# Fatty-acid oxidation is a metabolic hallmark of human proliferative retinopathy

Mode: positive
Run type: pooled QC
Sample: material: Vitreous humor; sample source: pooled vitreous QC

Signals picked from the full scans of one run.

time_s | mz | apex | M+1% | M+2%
557 | 229.039 | 1.1e5 | - | -
557 | 393.195 | 1.1e5 | - | -
557 | 297.026 | 1.1e5 | - | -
557 | 276.102 | 1.0e5 | - | -
557 | 214.095 | 9.8e4 | - | -
557 | 425.133 | 8.1e4 | - | -
557 | 409.161 | 1.1e5 | - | -
557 | 270.065 | 8.4e4 | - | -
557 | 292.199 | 8.1e4 | - | -
558 | 127.123 | 9.3e4 | - | -
558 | 349.042 | 8.4e4 | - | -
558 | 175.128 | 1.0e5 | - | -
559 | 217.155 | 3.1e5 | 11 | -
559 | 157.170 | 1.3e5 | - | -
560 | 132.102 | 4.9e5 | 7 | -
561 | 144.097 | 1.8e5 | - | -
561 | 112.087 | 1.4e5 | - | -
561 | 318.214 | 1.6e6 | 13 | -
561 | 144.098 | 3.2e5 | 17 | 13
561 | 70.065 | 2.6e5 | - | -
561 | 332.230 | 1.5e5 | - | -
561 | 144.055 | 8.6e4 | - | -
561 | 144.093 | 8.0e4 | - | -
562 | 287.197 | 1.7e5 | - | -
562 | 214.085 | 8.9e4 | - | -
563 | 309.179 | 8.9e5 | 13 | -
563 | 166.084 | 8.5e5 | 7 | -
563 | 182.058 | 1.8e5 | - | -
563 | 143.266 | 1.1e5 | - | -
563 | 133.097 | 1.4e6 | - | -
563 | 115.087 | 5.4e5 | - | -
563 | 177.061 | 2.1e5 | - | -
563 | 239.032 | 1.0e5 | - | -
563 | 217.050 | 1.0e5 | - | -
564 | 155.079 | 1.2e5 | - | -
564 | 84.960 | 8.8e5 | - | -
565 | 141.114 | 2.9e5 | - | -
565 | 250.178 | 8.2e4 | - | -
565 | 144.982 | 1.6e6 | - | -
565 | 184.986 | 4.8e5 | - | -
